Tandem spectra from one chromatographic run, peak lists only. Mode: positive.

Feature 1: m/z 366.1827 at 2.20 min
mz	Intensity
347.1672	999
366.1802	419
348.1700	268
321.1290	145
285.0549	104
251.0903	101
331.9996	93
222.2231	88
302.0373	85
206.1233	82
348.1136	82
127.0579	79
163.0244	79
189.0504	79
207.0581	77
323.0981	74
355.2223	71
134.1047	68
211.0896	68
204.1165	63
219.0729	63
349.1710	63
137.0769	60
223.1535	57
233.0712	57
297.0817	57
184.9461	55
194.1267	55

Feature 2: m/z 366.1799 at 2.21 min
mz	Intensity
347.1648	999
366.1804	310
120.0791	238
348.1676	223
235.1350	95
183.9519	87
203.0628	82
287.1071	79
173.0689	77
346.1566	77
128.0809	74
306.0789	74
349.1552	74
221.0914	72
191.1080	69
226.9656	69
303.0071	69
227.0550	66
179.0800	64
337.2085	64
177.0524	58
228.8844	58
320.9848	58
220.1522	56
267.1353	56
317.1258	56
187.0325	53
252.0441	50

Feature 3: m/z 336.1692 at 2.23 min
mz	Intensity
303.1426	999
336.1674	469
304.1475	144
247.1245	111
271.1194	97
272.3430	88
321.3632	85
174.8981	76
289.0656	76
227.2060	70
291.9873	70
251.0285	67
283.1165	67
163.0493	64
326.1786	62
333.1694	62
183.0266	53
156.8827	50
291.1351	50

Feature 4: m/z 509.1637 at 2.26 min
mz	Intensity
509.1672	999
178.0133	128
303.9923	118
242.1618	112
226.0176	102
391.0915	99
89.0560	96
243.2725	96
478.1819	96
156.0829	90
433.7935	86
380.1823	83
470.9087	80
259.8321	77
319.1330	77
489.2295	77
416.1722	74
487.2018	74
266.9035	70
213.1206	67
224.0999	67
442.8494	67
392.2187	64
244.1195	61
304.2001	61
394.2019	61
268.8234	58
313.0536	51

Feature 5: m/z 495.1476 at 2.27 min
mz	Intensity
495.1489	999
375.2007	164
233.0978	126
465.0877	93
439.0831	91
493.2010	91
400.0112	86
150.1065	83
399.1464	83
475.0398	81
214.0552	76
493.1621	76
176.0673	73
332.2131	73
300.9696	71
131.0065	68
257.0791	68
370.7238	66
303.1455	63
218.0844	61
265.1025	61
136.0656	58
336.1986	58
227.0246	55
327.1360	55
375.1159	53
309.1070	50
343.9023	50

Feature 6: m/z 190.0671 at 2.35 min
mz	Intensity
190.0694	999
161.0647	561
139.0513	179
126.0443	150
168.0537	110
148.0589	104
185.0255	80
137.0131	73
177.0610	71
163.0262	66
146.9931	60
91.0532	53
174.0910	53
144.9561	42
181.0379	42

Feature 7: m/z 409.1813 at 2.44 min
mz	Intensity
407.1888	999
409.1813	746

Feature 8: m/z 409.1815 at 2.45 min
mz	Intensity
407.1896	999
409.1837	884

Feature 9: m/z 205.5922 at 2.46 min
mz	Intensity
183.0776	999
161.0637	444
148.0557	355
139.0526	334
163.0288	273
189.0424	231
145.0158	167
181.0374	135
156.0100	94
133.0191	85
171.9806	76
124.9992	69
117.0353	66
162.0661	57
135.0386	55
155.8457	53
182.0240	53
203.0199	51
146.0601	50
165.0318	48
140.0517	46
184.0790	46
184.9725	41
200.9891	41

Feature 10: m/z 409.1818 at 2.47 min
mz	Intensity
407.1880	999
409.1843	215
349.1833	99

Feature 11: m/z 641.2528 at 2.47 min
mz	Intensity
371.2266	999
372.2305	214
133.0846	201
271.0317	142
89.0597	132
177.1116	88
156.0111	65

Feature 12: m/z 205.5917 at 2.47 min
mz	Intensity
161.0634	999
183.0759	953
189.0429	354
139.0517	268
145.0182	259
163.0288	250
126.0430	208
103.0416	95
159.0136	83
117.0366	79
107.0397	58
152.0593	55
129.0494	51
177.0015	51
181.0362	49
143.0052	42
148.0024	42

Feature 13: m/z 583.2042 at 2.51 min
mz	Intensity
583.1998	999
580.2758	101
435.7549	87
482.2659	83
463.2444	80
225.0753	71
197.1243	66
327.1378	60
470.1509	58
568.2848	58
581.2917	55
222.0455	53
363.2362	53
375.2035	53
458.5227	53
287.1412	51
320.0722	51
396.0801	51
565.1187	50
177.1115	48
239.0908	48
243.0632	48
472.9024	48
301.0465	46
414.2749	44
480.2699	44
159.1126	42
321.1482	42

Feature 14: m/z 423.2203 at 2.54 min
mz	Intensity
423.2194	999
421.1704	824
391.2083	158
363.1585	119
240.0927	104
277.0536	99
363.3578	99
123.0908	85
202.0485	85
133.0643	82
239.1588	78
227.2120	75
373.2138	73
200.0644	68
251.1143	65
329.0706	63
257.0273	61
323.0811	61
329.1497	58
154.9317	56
167.0247	56
393.2203	56
364.1710	53
245.0966	51
255.1222	51
269.1380	46
284.8767	46
394.1057	46

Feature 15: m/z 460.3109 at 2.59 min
mz	Intensity
460.3110	999
415.2550	585
133.0829	92
177.1134	83
416.2554	77
103.0408	73
425.1978	58
89.0606	57
327.2020	37
259.0562	31
370.0497	30
417.2594	30
193.0676	28
162.0939	27
195.0532	27
458.1215	27
227.0990	26
321.0584	26
367.1442	26
458.2559	26
254.0726	25
284.1789	25
87.0423	24
203.0960	24
227.8532	24
444.1867	24
116.0721	24

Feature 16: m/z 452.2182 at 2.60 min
mz	Intensity
452.2183	999
393.2090	441
394.2132	88

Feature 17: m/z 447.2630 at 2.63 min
mz	Intensity
429.2319	999
103.0373	472
430.2325	278
133.0841	260
89.0602	244
393.2125	134
235.1212	125
447.2596	119
177.1117	106
87.0427	87
221.1378	73
411.2211	62
104.0433	53
385.2200	53
382.6673	52
131.0668	49
147.0617	49
405.9516	48
295.1760	47
119.0706	46
85.9491	45
393.1754	43

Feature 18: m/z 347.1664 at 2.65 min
mz	Intensity
347.1656	999
345.1500	394
187.1425	191
153.0313	112
217.0363	104
86.0991	102
99.0445	81
123.0437	81
253.1227	76
215.1413	74
292.0454	74
268.0663	71
173.0977	61
212.9663	58
186.0880	56
145.0621	53
225.1006	53
313.0789	51
332.8952	51
157.0612	48
162.0336	48
189.1047	46
294.0263	46
198.0812	43
233.0760	43
292.1481	43
328.0900	43

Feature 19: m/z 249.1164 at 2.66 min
mz	Intensity
249.1172	999
227.1046	124
207.0526	86
205.0928	58
233.0679	45
161.0630	38
189.0412	35
163.0255	28
139.0518	28
145.0157	27
183.0757	23
215.0631	15
148.0538	13
229.0957	13
89.0577	13
130.0441	12
221.0693	11
225.0648	11
222.0321	11
115.0412	8
208.0392	8
75.0787	8
127.0465	8
240.1249	8
126.0437	7
182.8174	7
226.1047	7
235.9577	7

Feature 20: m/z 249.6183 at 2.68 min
mz	Intensity
227.1024	999
207.0543	403
205.0910	379
161.0646	330
233.0702	317
183.0758	267
163.0276	260
145.0174	220
189.0438	206
225.0607	124
228.1053	96
139.0515	87
143.0017	87
196.0840	85
174.0723	75
181.0355	64
152.0619	63
234.9809	52
195.0504	47
124.9943	46
172.0510	44

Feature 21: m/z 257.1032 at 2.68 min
mz	Intensity
257.1045	999
160.0456	476
182.0595	370
147.0389	368
204.0747	320
235.0885	315
148.0345	220
89.0575	168
178.9967	154
183.0815	150
138.0310	143
249.0414	117
226.0753	112
235.0246	101
206.0146	97
168.0612	95
205.0920	93
125.0278	88
146.0385	88
192.0074	88
205.0665	88
227.0824	84
222.0141	82
247.1157	79
236.0953	77
248.0365	77
207.0136	75
251.0853	75

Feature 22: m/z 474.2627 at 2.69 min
mz	Intensity
459.2800	999
133.0852	286
89.0592	238
177.1113	156
460.2837	133
221.1376	54

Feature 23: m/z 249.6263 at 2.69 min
mz	Intensity
227.1044	999
207.0525	393
161.0663	375
205.0921	339
181.0392	263
233.0670	234
189.0450	231
145.0182	191
163.0295	154
183.0782	153
196.0838	111
206.0926	102
225.0718	95
139.0546	93
227.0749	74
238.1038	71
174.0715	70
215.0541	64
89.0578	63
170.8760	54
91.0588	52
215.0240	52
192.0258	51
231.0980	48
148.0608	47
182.0380	47
207.0817	47
219.0847	45

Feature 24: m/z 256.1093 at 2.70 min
mz	Intensity
256.1074	999
204.0742	260
147.0382	245
148.0405	199
161.0651	162
178.9990	144
233.0716	110
160.0469	105
138.0313	97
114.0890	85
226.0870	83
207.0537	77
235.0989	77
102.9668	75
116.9635	72
185.0351	68
203.0251	68
227.1036	66
145.0163	64
205.0214	64
169.0454	63
248.0326	63
89.0580	59
205.0813	59
174.0740	57
191.0169	57
196.0846	57
163.0294	55

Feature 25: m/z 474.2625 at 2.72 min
mz	Intensity
459.2795	999
133.0853	430
89.0595	409
177.1112	278
460.2818	135
103.0369	109
221.1388	74

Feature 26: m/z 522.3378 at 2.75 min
mz	Intensity
503.3062	999
520.3326	969
133.0851	471
89.0592	449
504.3094	231
177.1113	209
221.1373	62
505.3133	54
522.3373	51

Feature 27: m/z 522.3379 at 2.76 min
mz	Intensity
503.3059	999
520.3323	917
133.0853	436
89.0592	399
504.3093	212
177.1114	206
221.1377	68
505.3106	53
522.3370	50
265.1629	41

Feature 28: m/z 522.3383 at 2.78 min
mz	Intensity
503.3063	999
520.3329	929
133.0854	466
89.0592	429
504.3101	229
177.1110	203
221.1369	65
505.3109	47
522.3378	44
265.1630	42

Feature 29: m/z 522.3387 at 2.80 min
mz	Intensity
503.3053	999
520.3328	928
133.0853	455
89.0593	413
504.3101	232
177.1112	175
505.3113	59
522.3393	55
221.1373	50

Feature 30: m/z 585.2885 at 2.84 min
mz	Intensity
585.2867	999
583.2941	451

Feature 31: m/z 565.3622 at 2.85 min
mz	Intensity
547.3323	999
565.3614	433
133.0852	382
89.0594	333
548.3358	276
177.1117	185
221.1373	68
549.3384	59
265.1646	50

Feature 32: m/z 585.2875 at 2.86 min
mz	Intensity
583.2918	999
585.2885	801

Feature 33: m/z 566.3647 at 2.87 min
mz	Intensity
564.3588	999
547.3322	637
133.0850	233
89.0592	218
548.3358	152
177.1117	113
566.3644	53
549.3388	41

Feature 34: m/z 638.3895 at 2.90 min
mz	Intensity
638.3885	999
636.4080	149
133.0840	134
271.1384	89
636.4535	85
336.6837	70
571.3240	70
180.1151	64
570.3255	59
260.9381	56
286.0780	56
569.3156	54
283.0727	53
376.9612	50
592.3716	48
273.1476	47
418.0755	47
443.0565	47
521.1483	47
593.4034	45
278.0968	44
385.0609	44
89.0610	42
248.0735	40
281.9171	40
547.3416	40
200.0977	37
307.1796	37

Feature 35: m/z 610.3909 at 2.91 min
mz	Intensity
608.3850	999
591.3583	440
133.0853	187
89.0595	175
592.3615	115
177.1114	81
610.3917	71

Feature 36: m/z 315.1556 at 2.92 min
mz	Intensity
315.1565	999
293.1445	179
277.0968	82
233.0690	74
251.0799	69
207.0540	66
218.0990	50
89.0589	39
163.0273	38
240.1124	33
144.0754	32
145.0177	31
133.0852	26
166.0892	24
196.0844	23
161.0659	23
183.0739	20
249.1160	20
189.0436	18
188.1063	18
271.1338	15
294.1421	13
303.1119	13
208.0563	12
296.6841	12
205.0911	11
174.0777	10
227.1047	10

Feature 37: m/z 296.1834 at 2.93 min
mz	Intensity
89.0591	999
133.0856	999
177.1114	493
124.0809	302
102.0671	245
80.0548	238
155.0978	174
146.0935	95
134.0900	93
221.1379	81
199.1283	73
178.1161	56
87.0441	49
142.0919	47
111.0717	47

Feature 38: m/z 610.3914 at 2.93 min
mz	Intensity
608.3857	999
591.3585	452
89.0593	226
133.0853	215
592.3615	109
177.1120	100
610.3908	56

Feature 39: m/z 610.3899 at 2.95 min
mz	Intensity
608.3854	999
591.3586	423
89.0593	234
133.0854	224
592.3609	119
177.1115	93
610.3892	61

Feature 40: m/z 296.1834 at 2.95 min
mz	Intensity
89.0592	999
133.0851	881
177.1084	280
155.0975	204
124.0806	174
80.0532	133
102.0671	128
111.0721	89
283.1729	86
164.1038	54
221.1331	52
178.1113	45
202.0374	41

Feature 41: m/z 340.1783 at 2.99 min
mz	Intensity
340.1780	999
338.1725	55
89.0598	25
166.0912	20
133.0849	17
337.1692	13
337.6752	11
329.6956	7
177.1117	7
195.0643	6
197.1009	6
308.0103	6
171.0717	6
188.0993	6
167.0897	6
273.1247	6
303.1681	6
134.0892	6
90.0571	5

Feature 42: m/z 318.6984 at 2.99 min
mz	Intensity
89.0591	999
133.0849	868
177.1108	397
155.0983	229
102.0667	186
124.0799	160
80.0553	135
146.0931	111
221.1387	87
134.0898	68
199.1252	59
164.1043	53
111.0735	47
87.0441	43

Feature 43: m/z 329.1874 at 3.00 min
mz	Intensity
89.0593	999
133.0854	511
144.0779	444
166.0896	434
177.1105	399
188.1018	326
329.1834	102
210.1173	96
221.1377	66
283.1751	61
90.0638	56
145.0799	54
107.0681	47
239.1467	45
178.1126	42

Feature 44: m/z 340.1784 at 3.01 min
mz	Intensity
340.1785	999
338.1720	37
89.0585	22
133.0842	16
177.1132	15
188.0986	15
210.1144	10
166.0897	9
194.8511	6
209.9736	6
183.0835	6
327.0077	6
120.0465	6
139.0496	6
338.6696	5

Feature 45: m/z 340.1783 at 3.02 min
mz	Intensity
340.1787	999
338.1754	34
89.0579	25
166.0899	24
144.0778	18
337.6693	15
338.6682	13
133.0862	12
338.0943	11
177.1077	10
251.0789	8
265.1624	7
203.1311	7
329.6982	7
210.1137	6
269.1082	6
103.0369	6
138.0258	6
211.1141	6
87.0406	6
136.1107	5
189.1023	5
170.0524	5
219.1351	5
303.1447	5

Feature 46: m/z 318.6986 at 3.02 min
mz	Intensity
89.0591	999
133.0857	821
177.1116	281
102.0670	278
124.0802	241
155.0988	121
168.1072	98
111.0725	78
80.0541	73
257.1618	48
131.0696	47
146.0917	46
231.1115	46
87.0441	45
90.0592	43
246.1413	43
196.0974	42

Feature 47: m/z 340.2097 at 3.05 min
mz	Intensity
89.0595	999
133.0854	866
177.1118	452
155.0977	328
124.0802	310
80.0543	189
102.0672	150
146.0938	129
199.1252	116
221.1408	90
87.0425	72
90.0623	72
111.0717	42

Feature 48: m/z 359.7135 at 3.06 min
mz	Intensity
89.0591	999
133.0849	601
351.2016	480
188.1015	461
144.0777	383
166.0903	330
177.1115	244
210.1156	221
351.7033	160
337.1707	133
232.1297	130
254.1416	117
134.0866	84
251.0770	70
207.0526	65
340.7146	64
321.1234	63
277.0955	57
189.0416	54
233.0698	50
221.1449	48
329.1838	46
90.0639	43
276.1574	43

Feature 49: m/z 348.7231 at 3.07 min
mz	Intensity
133.0853	999
89.0598	975
177.1119	450
340.2057	209
166.0893	162
221.1375	158
144.0767	123
124.0817	116
102.0674	104
155.0968	99
80.0547	96
188.1029	76
146.0925	70
199.1265	68
134.0870	62
265.1605	62
210.1123	61
111.0726	58
168.1045	55
107.0697	43
232.1276	41
178.1134	41

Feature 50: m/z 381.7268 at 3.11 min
mz	Intensity
89.0594	999
133.0853	845
166.0902	618
188.1043	606
373.2137	544
177.1120	364
144.0775	293
232.1303	282
210.1164	246
373.7163	191
362.2276	167
359.1865	109
163.0277	100
233.0729	97
239.1476	97
321.1229	86
221.1371	84
254.1404	84
243.1546	81
277.0888	79
178.1210	75
207.0532	74
196.0887	72
362.7293	70
107.0689	58
102.0658	56
374.2234	52
360.1877	51

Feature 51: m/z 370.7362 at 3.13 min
mz	Intensity
89.0591	999
133.0847	750
177.1120	575
155.0995	268
221.1395	232
362.2235	181
199.1257	148
144.0773	115
124.0812	114
134.0904	76
243.1531	73
80.0541	72
90.0625	64
166.0876	61
210.1153	55
362.7222	52
102.0668	51
369.1827	49
188.0990	46
353.2185	45
87.0426	41
107.0730	41

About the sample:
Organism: Homo sapiens
Acquired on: maXis impact HD
Material: stool (fecal swab)
Method: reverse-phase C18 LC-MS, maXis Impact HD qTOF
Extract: 90% ethanol-water
Data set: American Gut Phase 1 - Metabolomics
MassIVE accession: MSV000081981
